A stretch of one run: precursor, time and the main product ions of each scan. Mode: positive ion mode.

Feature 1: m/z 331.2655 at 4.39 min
295.228;100.0 149.060;97.5 277.217;42.3 296.227;33.5 157.122;32.4 165.128;27.8 121.101;26.7 293.211;23.4 185.119;21.7 139.111;19.2 105.036;18.4 203.128;17.0 113.095;15.4 211.131;14.3 311.219;13.5 163.110;13.2 179.145;12.6 109.101;10.7 294.214;10.4 155.105;10.2 278.224;9.9 183.138;9.6 207.176;9.6 189.113;9.1 123.081;8.8 279.200;8.5 231.206;7.4 194.129;7.1

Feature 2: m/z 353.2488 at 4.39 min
351.214;100.0 291.162;29.8 207.101;25.0 267.047;25.0 335.265;25.0 135.044;23.8 221.154;23.8 107.053;22.6 139.075;22.6 187.119;22.6 204.131;22.6

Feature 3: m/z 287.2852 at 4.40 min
226.217;100.0 270.242;27.7 227.218;21.2 228.232;8.0 137.985;7.7 253.057;7.7 149.138;7.4 209.198;7.4 137.099;7.1 163.149;6.8 202.093;6.8 231.094;6.8 141.096;6.5 267.080;6.5 233.187;6.2 243.115;6.2 202.195;5.9 228.151;5.9 260.127;5.9 271.245;5.9 132.066;5.6 216.051;5.6 240.231;4.1 285.277;4.1

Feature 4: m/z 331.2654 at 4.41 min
295.229;100.0 149.060;65.7 277.217;33.1 296.227;26.5 113.096;17.8 139.112;15.1 278.215;13.5 203.130;13.3 163.151;12.6 93.070;12.0 165.126;12.0 121.101;11.7 147.118;11.7 157.121;10.8 150.063;10.5 105.032;10.2 294.211;9.9 329.176;9.9 185.116;9.6 183.137;9.3 157.086;9.0 313.240;8.4 193.126;8.1 315.249;8.1 135.115;7.5 159.113;7.2 184.054;7.2 186.120;7.2

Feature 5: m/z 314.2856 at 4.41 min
278.247;100.0 149.060;51.6 279.251;28.1 296.260;21.0 248.240;18.1 149.023;15.5 105.034;14.5 278.211;14.5 249.241;10.0 129.090;9.7 253.193;8.4 125.092;8.1 157.083;8.1 280.218;8.1 295.229;8.1 137.096;7.4 132.078;7.1 146.104;7.1 209.116;7.1 278.732;7.1 95.058;6.8 113.095;6.8 129.072;6.8 150.089;6.8 153.075;6.8 187.074;6.8 231.055;6.8 268.254;6.8

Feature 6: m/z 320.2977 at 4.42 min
318.297;100.0 300.132;19.0 115.093;16.9 183.070;16.2 316.196;16.2 162.122;15.5 283.181;15.5 272.261;14.8 274.121;14.1 262.957;13.4 263.160;13.4 267.086;13.4 279.227;13.4 302.216;13.4 318.172;13.4 301.214;9.9 278.126;9.2

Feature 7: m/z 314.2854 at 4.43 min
278.248;100.0 149.059;58.3 279.248;28.8 296.259;12.7 248.239;10.6 260.235;7.6 189.110;7.2 136.077;5.5 195.167;5.5 114.099;5.3 137.087;5.3 137.129;5.3 149.139;5.1 171.116;5.1 173.135;5.1 177.089;5.1 203.146;5.1 99.082;4.9 141.125;4.9 212.200;4.9 252.078;4.9 297.224;4.9 121.102;4.7 143.112;4.7 144.103;4.7 155.114;4.7 170.189;4.7 249.245;4.7

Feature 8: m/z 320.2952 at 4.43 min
318.300;100.0 133.087;8.0 300.201;7.7 163.072;7.1 260.114;7.1 302.265;7.1 146.114;6.8 171.134;6.8 181.058;6.8 191.100;6.4 262.129;6.4 273.220;6.4 277.085;6.4 303.202;6.4 285.192;6.1 297.088;6.1 305.182;6.1 313.095;6.1

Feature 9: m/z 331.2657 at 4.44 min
295.227;100.0 149.061;83.7 277.216;63.4 296.231;46.8 139.110;34.2 165.127;31.7 211.132;28.9 259.204;25.2 113.096;23.6 185.116;20.3 186.118;19.5 293.208;15.9 167.101;15.4 163.114;13.4 155.109;13.0 120.091;11.4 111.085;10.2 129.074;10.2 123.113;9.8 135.062;9.8 171.098;9.8 183.136;9.8 287.176;9.8 105.033;9.4 145.104;9.4 173.124;9.4 273.082;9.4 329.166;9.4

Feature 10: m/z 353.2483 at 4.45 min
351.212;100.0 151.074;35.1 211.149;26.6 171.118;25.5 183.097;25.5 196.107;24.5 206.018;24.5 209.120;24.5 306.006;24.5 321.200;24.5 228.091;23.4 142.076;22.3 206.094;22.3 158.973;21.3 193.045;20.2 194.038;20.2 261.188;13.8

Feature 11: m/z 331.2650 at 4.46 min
295.226;100.0 149.059;81.6 277.215;40.9 113.095;36.3 185.118;26.4 313.236;23.5 296.231;22.5 109.103;21.5 203.132;18.9 139.113;16.0 135.116;15.0 161.130;14.0 211.131;12.6 288.240;12.6 293.211;11.1 271.229;10.9 314.242;10.7 169.119;10.4 147.116;9.9 189.114;9.7 150.063;9.4 105.035;9.2 155.107;9.2 241.193;9.0 294.218;9.0 259.207;8.5 297.232;8.5 165.127;8.2

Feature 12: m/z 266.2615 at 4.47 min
248.226;100.0 264.231;85.0 236.234;82.5 97.062;77.5 209.192;77.5 213.162;72.5 121.106;62.5 234.227;62.5 165.169;57.5 137.133;55.0 126.085;52.5 246.191;52.5 95.080;50.0 108.080;50.0 105.073;47.5 249.245;47.5 123.115;40.0

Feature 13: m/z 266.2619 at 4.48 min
249.144;100.0 262.106;78.0 236.236;75.6 264.230;73.2 231.115;63.4 248.242;61.0 135.044;58.5 206.070;56.1 237.246;56.1 111.114;51.2 242.152;51.2 133.099;48.8 248.125;48.8 109.105;46.3 120.084;46.3 136.039;46.3 235.119;46.3 249.183;36.6

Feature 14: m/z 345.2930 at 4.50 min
226.216;100.0 163.075;22.0 227.217;13.2 105.033;9.0 291.191;8.1 329.195;6.4 228.220;6.2 125.096;5.9 261.103;5.7 143.051;5.1 189.158;5.1 273.179;5.1 280.268;5.1 117.096;4.8 106.039;4.6 325.232;4.6 157.091;4.4 299.268;4.4 326.291;4.4 89.885;4.2 98.059;4.2 171.098;4.2 293.217;4.2 295.230;4.2 300.949;4.2 325.709;4.2 113.065;3.5 164.080;3.1

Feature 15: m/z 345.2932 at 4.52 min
226.216;100.0 163.075;16.5 227.220;15.9 105.034;8.1 240.231;5.5 106.037;4.8 164.079;4.2 300.273;3.8 228.222;3.5 303.156;3.3 329.231;3.3 334.675;3.1 108.042;2.9 120.062;2.9 133.098;2.9 163.113;2.9 342.320;2.9 100.074;2.8 287.850;2.8 97.099;2.6 125.097;2.6 153.090;2.6 174.159;2.6 197.121;2.6 199.061;2.6 209.117;2.6 284.162;2.6 132.098;2.5

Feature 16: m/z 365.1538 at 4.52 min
347.197;100.0 363.217;61.2 285.279;51.0 350.137;51.0 287.244;49.0 363.176;49.0 193.125;46.9 215.146;46.9 307.186;46.9 329.213;46.9 109.070;44.9 256.176;44.9 321.211;44.9 153.087;42.9 321.182;42.9 135.111;40.8 303.226;40.8 113.099;38.8 183.094;38.8 291.193;38.8 363.138;38.8

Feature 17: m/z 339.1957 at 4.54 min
337.105;100.0 308.166;20.0 227.133;17.9 163.077;17.1 133.103;16.4 144.100;16.4 172.152;16.4 281.150;16.4 253.981;15.7 107.084;15.0 131.001;15.0 177.073;15.0 203.115;15.0 276.162;15.0 195.103;14.3 265.063;14.3 311.164;14.3 167.106;13.6 297.140;13.6 299.296;13.6 330.076;13.6 336.894;13.6 301.213;9.3

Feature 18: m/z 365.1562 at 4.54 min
348.255;100.0 276.225;93.3 195.175;80.0 319.226;80.0 95.055;76.6 129.110;76.6 131.085;76.6 132.098;73.3 161.093;73.3 299.110;73.3 108.086;66.6 249.138;66.6 323.227;66.6 117.068;63.3 151.111;63.3 151.145;63.3 181.101;63.3 267.122;63.3 346.208;63.3

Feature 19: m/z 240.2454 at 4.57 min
163.074;100.0 207.110;37.7 106.037;30.2 147.101;23.6 205.083;22.6 217.078;22.6 129.963;20.7 158.963;19.8 181.087;18.9 195.114;18.9 134.100;17.9 173.150;17.9 217.119;17.9 105.031;15.1

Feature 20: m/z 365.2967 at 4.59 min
262.214;100.0 126.053;73.4 307.272;72.8 263.214;43.8 121.097;17.8 125.096;14.8 363.255;14.8 192.151;14.2 109.103;13.6 135.078;13.6 141.069;13.6 168.112;13.6 212.113;13.6 216.168;13.6 347.175;13.6 127.038;13.0 173.118;13.0 305.133;13.0 95.086;12.4 129.063;12.4 192.185;12.4 295.189;12.4 306.994;12.4 351.213;12.4 203.146;11.8 229.083;11.8 264.220;11.8 293.212;11.8

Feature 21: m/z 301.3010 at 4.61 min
240.232;100.0 241.236;17.1 242.235;2.1 258.256;1.6 121.101;1.4 285.282;1.4 188.122;1.2 265.184;1.2 167.108;1.1

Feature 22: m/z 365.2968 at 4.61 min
262.215;100.0 307.273;75.0 157.125;65.0 128.080;62.5 363.217;62.5 293.211;57.5 169.086;55.0 300.184;55.0 350.275;52.5 233.172;50.0 271.202;50.0 112.116;47.5 126.055;47.5 142.992;47.5 181.096;47.5 215.161;47.5 247.127;47.5 349.205;47.5 357.200;47.5 363.307;42.5 173.132;40.0 308.271;40.0 349.245;40.0

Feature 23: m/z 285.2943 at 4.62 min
240.233;100.0 241.235;25.7 229.220;16.2 270.283;9.6 161.103;8.8 109.101;7.7 125.129;7.7 167.034;7.7 260.085;7.7 283.150;7.7 153.124;7.4 181.122;7.0 279.054;7.0 111.043;6.2 245.069;6.2

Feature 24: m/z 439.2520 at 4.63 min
437.283;100.0 436.275;87.5 175.157;78.1 355.083;78.1 437.237;78.1 99.046;71.8 141.092;71.8 254.149;68.8 369.004;68.8 217.017;65.6 245.137;65.6 319.655;65.6 125.092;62.5 224.141;62.5 423.254;62.5 426.697;62.5 436.976;62.5 224.112;59.3 282.241;59.3 334.054;59.3 404.240;59.3 347.227;46.9

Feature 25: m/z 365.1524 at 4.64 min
149.023;100.0 147.934;72.2 165.094;72.2 109.066;66.7 183.102;63.9 240.157;63.9 345.232;63.9 358.162;63.9 149.093;61.1 183.137;61.1 251.040;61.1 363.218;61.1 163.075;55.5 285.219;55.5 329.173;55.5 127.112;52.8 165.066;52.8 241.052;52.8 243.174;52.8 267.268;52.8 349.212;52.8 363.176;52.8 347.215;44.4

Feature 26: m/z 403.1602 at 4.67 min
183.028;100.0 388.112;78.3 329.070;68.7 301.067;63.9 373.086;63.9 211.025;49.4 297.071;41.0 374.095;41.0 242.053;39.8 109.070;33.7 315.046;30.1 125.063;28.9 214.068;28.9 313.064;28.9 374.178;28.9 249.113;27.7 280.078;27.7 92.996;26.5 171.097;26.5 189.050;26.5 240.087;26.5 260.062;26.5 384.247;26.5 151.094;25.3 163.080;25.3 246.038;25.3 314.045;25.3 355.060;25.3

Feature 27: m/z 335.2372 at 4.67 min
332.322;100.0 150.063;86.5 217.090;64.9 317.278;64.9 127.002;62.2 333.320;62.2 149.063;59.4 247.087;59.4 147.115;56.7 230.064;56.7 248.110;56.7 253.225;56.7 289.208;54.1 333.176;45.9

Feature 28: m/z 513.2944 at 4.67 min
186.144;100.0 111.076;96.3 141.089;92.6 159.082;92.6 159.121;92.6 291.193;92.6 124.082;88.9 143.106;85.2 211.037;85.2 465.295;85.2 394.190;81.5 493.270;81.5 191.100;77.8 228.130;77.8 291.162;77.8 292.963;77.8 293.174;77.8 458.246;77.8 478.289;77.8 173.080;74.1 210.145;74.1 269.130;74.1 475.280;74.1 499.351;74.1 117.069;70.4 123.116;70.4 143.020;70.4 229.119;70.4

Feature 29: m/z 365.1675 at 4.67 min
363.211;100.0 145.101;90.9 137.126;69.7 311.157;66.7 245.047;63.6 297.201;63.6 129.090;60.6 240.046;60.6 267.050;60.6 333.160;60.6 211.100;57.6 300.139;57.6 341.096;57.6

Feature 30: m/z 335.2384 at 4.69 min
333.198;100.0 119.088;69.8 150.062;60.5 333.321;60.5 107.092;58.1 152.063;55.8 291.104;55.8 105.036;51.2 105.069;51.2 227.056;51.2 227.170;51.2 303.226;51.2 329.317;51.2 126.986;48.8 149.024;48.8 149.055;46.5 236.114;44.2 276.195;44.2 301.221;44.2 315.280;44.2 317.175;41.9 157.100;39.5 316.282;32.6

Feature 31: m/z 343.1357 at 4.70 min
163.075;100.0 240.233;51.2 105.033;41.3 164.079;15.3 282.092;9.5 154.127;9.2 309.171;8.8 179.105;8.5 241.233;8.5 109.080;8.1 119.045;8.1 177.014;8.1 240.082;8.1 123.067;7.8 128.062;7.8 171.038;7.8 242.112;7.8 266.057;7.8 284.063;7.8 143.142;7.5 166.020;7.5 178.999;7.5 226.209;7.5 285.073;7.5 324.218;7.5 121.101;7.1 157.098;7.1 239.899;7.1

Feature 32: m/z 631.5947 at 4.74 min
316.285;100.0 317.287;23.6 280.264;19.9 298.275;18.4 629.367;8.4 586.360;8.1 281.264;6.3 299.278;6.1 260.237;5.3 250.252;4.6 278.249;4.4 318.294;3.2 262.254;2.5 248.236;2.3 167.065;1.9 629.249;1.9 282.273;1.8 294.824;1.8 488.794;1.8 587.361;1.8 371.230;1.7 300.280;1.6 265.134;1.6 401.213;1.6 439.240;1.6 133.091;1.5 177.142;1.5 251.246;1.5

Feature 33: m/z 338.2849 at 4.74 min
173.129;100.0 197.119;96.2 139.150;88.5 295.131;84.6 241.154;80.8 324.293;80.8 336.300;80.8 259.175;76.9 336.190;73.1 336.230;50.0

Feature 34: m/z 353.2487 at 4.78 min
351.213;100.0 265.118;57.4 123.118;51.1 177.089;48.9 239.000;48.9 319.186;48.9 332.214;48.9 195.123;46.8 235.131;46.8 109.099;44.7 121.104;42.6 276.103;42.6 309.207;42.6 252.172;40.4 313.205;40.4 141.093;38.3 351.186;38.3 351.131;31.9

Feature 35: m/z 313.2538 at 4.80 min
149.060;100.0 105.032;74.0 296.230;46.8 297.146;41.6 295.229;37.7 139.115;33.8 150.064;32.5 161.098;31.2 178.101;31.2 173.127;29.9 203.127;29.9 209.152;28.6 279.190;28.6 311.164;28.6 311.273;28.6 149.024;27.3 189.031;27.3 195.142;27.3 200.207;27.3 260.101;27.3 111.083;26.0 245.069;26.0 280.200;26.0 91.052;24.7 196.104;24.7 251.150;24.7 257.239;24.7 280.260;24.7

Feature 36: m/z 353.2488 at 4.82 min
351.215;100.0 233.154;73.7 156.073;65.8 235.092;63.2 349.185;60.5 139.040;57.9 182.963;57.9 290.284;57.9 319.162;57.9 351.313;57.9 351.101;55.3 157.026;52.6 210.113;52.6 276.169;52.6 331.120;52.6 336.194;52.6 109.059;50.0 184.072;50.0 209.163;50.0 267.171;50.0 351.176;47.4

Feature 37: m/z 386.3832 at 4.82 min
349.230;100.0 384.345;92.5 368.244;67.5 331.772;60.0 189.113;55.0 315.164;55.0 371.240;55.0 147.069;52.5 284.105;52.5 281.160;50.0 301.215;50.0 321.164;50.0 110.069;47.5 208.842;47.5 260.952;47.5 271.134;47.5 333.240;47.5 347.182;47.5 384.237;45.0

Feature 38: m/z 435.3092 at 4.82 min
433.149;100.0 345.062;32.6 433.260;29.3 165.055;21.7 139.053;19.6 417.291;18.5 403.100;16.3 229.049;15.8 387.072;14.7 121.040;14.1 161.111;14.1 163.034;14.1 231.186;14.1 167.111;13.6 185.118;13.6 187.081;13.0 289.080;13.0 337.160;13.0 361.091;13.0 147.074;12.5 183.027;12.5 325.264;12.5 129.072;11.9 141.129;11.9 149.135;11.9 223.136;11.9 266.177;11.9 283.055;11.9

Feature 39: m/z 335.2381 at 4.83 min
150.063;100.0 333.171;94.3 288.230;85.8 289.235;82.8 120.082;77.2 101.058;68.6 215.067;65.7 217.078;65.7 294.165;65.7 171.137;62.9 245.038;62.9 149.138;60.0 193.081;60.0 298.859;60.0 179.103;57.2 249.081;57.2 139.948;54.3 161.098;54.3 199.114;54.3 221.962;54.3 316.284;54.3 317.147;54.3 333.284;54.3 333.206;51.4

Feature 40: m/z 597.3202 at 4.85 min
595.353;100.0 171.138;82.0 123.043;60.0 288.285;60.0 329.176;52.0 175.133;50.0 591.322;50.0 125.095;48.0 241.095;48.0 347.022;48.0 230.248;46.0 595.441;46.0 122.042;44.0 242.161;44.0 383.215;44.0 595.307;44.0 157.083;42.0 294.141;42.0 429.268;42.0 430.129;42.0 469.313;42.0 557.335;42.0 127.110;40.0 177.089;40.0 211.087;40.0 344.103;40.0 365.221;40.0 523.321;40.0

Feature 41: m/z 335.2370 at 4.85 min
105.034;100.0 317.223;100.0 166.087;96.5 333.240;89.7 208.130;79.3 333.203;79.3 124.124;75.9 146.066;75.9 179.108;75.9 253.193;75.9 316.286;75.9 264.141;72.4 289.137;72.4 333.163;72.4 275.169;69.0 313.071;69.0 315.210;69.0 317.285;69.0 143.087;65.5 252.239;65.5

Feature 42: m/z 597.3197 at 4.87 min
595.325;100.0 288.290;97.4 387.219;94.7 556.340;84.2 164.105;76.3 539.010;76.3 124.077;65.8 165.087;65.8 243.155;65.8 317.168;65.8 267.167;63.2 310.267;63.2 133.094;60.5 157.113;60.5 161.098;60.5 174.143;60.5 229.103;60.5 99.044;57.9 145.051;57.9 215.137;57.9 221.148;57.9 491.787;57.9 561.275;57.9 169.116;55.3 195.031;55.3 216.139;55.3 263.087;55.3 322.759;55.3

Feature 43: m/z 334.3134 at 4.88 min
316.285;100.0 149.059;31.7 298.279;14.9 280.263;10.7 266.141;8.5 299.275;8.5 130.068;8.2 332.317;8.2 268.270;7.8 145.104;7.5 216.101;7.5 233.148;7.5 291.101;7.5 317.183;7.5 177.126;7.1 248.235;7.1 150.061;6.8 301.225;6.8 317.286;6.8 105.032;6.4

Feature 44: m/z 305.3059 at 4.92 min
268.260;100.0 286.272;89.4 287.281;44.0 256.270;39.0 269.266;34.0 250.253;27.0 127.083;19.1 173.135;17.0 240.264;17.0 190.123;16.3 224.243;16.3 195.095;15.6 241.286;15.6 251.078;15.6 151.148;14.9 172.116;14.2 226.882;14.2 153.028;13.5 201.121;13.5 249.150;13.5 269.189;13.5 285.277;12.8 239.253;12.1 257.269;9.9

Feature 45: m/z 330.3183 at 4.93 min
294.279;100.0 149.061;69.3 98.983;32.9 174.991;28.1 105.032;23.5 264.266;23.5 295.283;22.4 328.312;14.8 150.062;11.6 176.989;11.6 313.290;11.2 312.286;10.8 291.210;10.5 297.246;10.5 252.014;9.4 107.086;9.0 183.121;9.0 208.015;8.7 269.088;8.7 149.029;8.3 228.231;8.3 237.040;8.3 277.187;8.3 278.277;8.3 165.089;7.9 183.102;7.9 275.202;7.9 287.092;7.9

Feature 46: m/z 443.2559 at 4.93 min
399.171;100.0 400.175;37.1 355.108;32.0 356.108;17.8 216.127;14.7 238.174;14.7 389.774;12.2 245.144;11.7 428.127;11.7 212.037;11.2 236.096;10.7 251.090;10.7 360.193;10.7 380.151;10.7 413.191;10.7 441.134;10.7 149.131;10.2 195.078;10.2 252.062;10.2 267.018;10.2 367.200;10.2 407.272;10.2 409.309;10.2 416.200;10.2 433.206;10.2 166.061;9.6 283.087;9.6 284.286;9.6

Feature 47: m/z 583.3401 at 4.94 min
171.138;100.0 497.257;80.5 581.307;75.6 551.344;73.2 91.054;63.4 209.149;63.4 261.096;63.4 337.115;61.0 177.114;58.5 339.215;58.5 383.679;58.5 563.817;58.5 271.106;56.1 459.255;56.1 97.095;53.7 149.102;53.7 484.750;53.7 562.359;53.7 563.406;53.7 193.109;51.2 330.307;51.2 525.300;51.2 540.192;51.2 165.097;48.8 188.149;48.8 215.167;48.8 227.130;48.8 352.981;48.8

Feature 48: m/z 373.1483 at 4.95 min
343.079;100.0 211.022;62.5 358.101;48.6 300.067;43.1 356.290;41.7 227.074;40.3 229.042;38.9 149.065;34.7 274.085;34.7 115.087;33.3 284.072;33.3 285.024;33.3 325.068;33.3 357.147;33.3 183.029;31.9 235.116;31.9 263.237;31.9 269.077;31.9 118.050;30.6 211.210;30.6 222.934;30.6 226.152;30.6 228.043;30.6 230.052;30.6 210.157;29.2 241.120;29.2 326.064;29.2 355.212;29.2

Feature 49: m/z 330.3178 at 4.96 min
294.278;100.0 149.061;43.2 312.297;22.4 264.269;18.5 295.282;18.5 296.283;15.1 143.108;11.1 109.103;9.4 247.207;8.2 108.082;8.0 105.036;7.7 179.105;7.4 277.255;7.4 297.061;7.4 328.193;6.8 112.074;6.2 228.229;6.2 291.783;6.2 313.296;6.2 157.108;6.0 181.158;6.0 263.201;6.0 295.350;6.0 181.117;5.7 261.209;5.7 263.911;5.7 265.212;5.7 292.259;5.7

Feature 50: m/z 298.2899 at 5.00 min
280.263;100.0 281.266;22.5 257.247;18.9 250.250;11.9 163.074;9.9 275.257;7.6 282.271;6.6 239.161;6.3 258.248;5.7 262.253;5.7 263.257;4.1 109.102;3.1 278.214;3.1 111.081;2.8 239.237;2.7 137.131;2.5 147.115;2.3 95.085;2.1 120.093;2.1 192.979;2.1 135.119;2.0 163.113;2.0 210.217;2.0 155.984;1.9 167.142;1.9 152.117;1.8 169.166;1.8 177.038;1.8

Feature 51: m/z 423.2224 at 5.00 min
171.141;100.0 157.126;89.6 215.164;77.1 386.320;56.3 339.025;50.0 421.718;47.9 140.078;45.9 160.954;45.9 283.094;45.9 384.131;45.9 127.121;43.8 384.101;43.8 408.240;43.8 421.240;43.8 158.125;41.7 258.245;41.7 299.998;41.7 341.269;41.7 404.220;41.7 407.289;41.7 409.293;41.7 113.051;39.6 133.098;39.6 207.098;39.6 291.172;39.6 303.043;39.6 317.126;39.6 323.084;39.6

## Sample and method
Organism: Homo sapiens
Acquired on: maXis
Material: skin swab
Dataset: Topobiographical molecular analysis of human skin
